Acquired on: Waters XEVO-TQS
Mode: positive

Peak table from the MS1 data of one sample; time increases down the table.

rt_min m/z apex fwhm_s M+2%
18.02 59.857 3.8e6 22 -
18.02 132.375 3.8e6 57 -
18.02 333.991 3.5e6 19 -
18.02 126.230 3.3e6 35 -
18.07 167.065 4.8e6 101 -
18.07 247.136 4.7e6 41 -
18.07 313.189 4.6e6 38 -
18.07 227.934 4.5e6 51 -
18.07 59.985 4.2e6 44 -
18.07 305.252 4.2e6 57 -
18.07 333.927 4.1e6 28 -
18.07 313.061 4.0e6 44 -
18.07 363.561 3.7e6 22 -
18.07 209.885 3.5e6 19 -
18.07 210.205 3.1e6 19 -
18.12 155.224 4.6e6 32 -
18.12 162.969 4.0e6 54 -
18.12 153.816 3.6e6 25 -
18.12 191.131 3.3e6 25 -
18.23 210.141 4.0e6 35 -
18.28 361.257 4.9e6 19 -
18.28 190.811 4.4e6 32 -
18.28 354.024 4.1e6 70 -
18.28 239.007 3.4e6 44 -
18.33 136.471 5.0e6 73 -
18.33 312.677 4.3e6 25 -
18.33 178.970 3.9e6 32 -
18.33 201.692 3.8e6 41 -
18.33 223.902 3.7e6 47 -
18.33 304.612 3.7e6 98 -
18.33 304.676 3.4e6 28 -
18.39 304.868 4.8e6 136 -
18.39 363.753 4.4e6 161 -
18.39 183.707 4.3e6 22 -
18.39 333.671 4.1e6 51 -
18.39 312.933 4.0e6 19 -
18.39 228.062 3.9e6 28 -
18.39 151.960 3.2e6 35 -
18.44 136.535 5.7e6 133 -
18.44 354.216 5.2e6 22 -
18.44 210.013 4.5e6 70 -
18.44 153.944 3.9e6 32 -
18.44 153.112 3.7e6 19 -
18.44 251.808 3.7e6 44 -
18.44 162.713 3.7e6 25 -
18.49 184.859 4.7e6 70 -
18.49 364.201 4.3e6 44 -
18.49 151.832 3.8e6 22 -
18.55 364.009 5.6e6 247 -
18.55 137.815 4.4e6 38 -
18.55 166.681 4.4e6 28 -
18.55 114.261 3.2e6 32 -
18.60 364.137 5.3e6 95 -
18.60 275.298 4.5e6 19 -
18.65 360.745 5.1e6 32 -
18.65 247.136 5.0e6 66 -
18.65 152.216 4.6e6 32 -
18.65 179.162 4.5e6 19 -
18.65 333.863 4.2e6 38 -
18.65 162.969 4.0e6 22 -
18.70 361.257 4.9e6 25 -
18.70 185.115 4.9e6 60 -
18.70 126.102 4.9e6 114 -
18.70 246.816 4.8e6 193 -
18.70 295.076 3.2e6 35 -
18.76 148.824 5.1e6 63 -
18.76 345.512 5.1e6 146 -
18.76 202.268 4.6e6 51 -
18.76 113.877 4.4e6 28 -
18.76 246.688 4.2e6 152 -
18.76 210.653 4.1e6 22 -
18.76 312.741 4.1e6 35 -
18.76 179.034 4.0e6 38 -
18.76 199.324 3.6e6 32 -
18.81 346.344 5.2e6 95 -
18.81 238.943 4.4e6 44 -
18.81 185.179 4.1e6 25 -
18.81 238.879 3.7e6 28 -
18.86 279.266 5.1e6 171 -
18.86 304.932 4.8e6 155 -
18.86 167.193 4.6e6 54 -
18.86 152.856 4.3e6 41 -
18.86 152.792 3.8e6 35 -
18.86 138.007 3.5e6 13 -
18.86 193.051 3.5e6 22 -
18.91 164.825 5.4e6 63 -
18.91 148.888 4.9e6 218 -
18.91 363.817 4.8e6 196 -
18.91 191.131 4.5e6 25 -
18.91 354.152 4.4e6 73 -
18.91 312.485 4.1e6 32 -
18.91 191.067 3.5e6 28 -
18.97 148.760 5.1e6 38 -
18.97 246.944 4.9e6 92 -
18.97 154.584 4.8e6 111 -
18.97 152.024 4.6e6 19 -
18.97 148.632 4.3e6 38 -
18.97 139.287 4.2e6 32 -
19.02 141.719 4.8e6 152 -
19.02 195.100 3.7e6 38 -
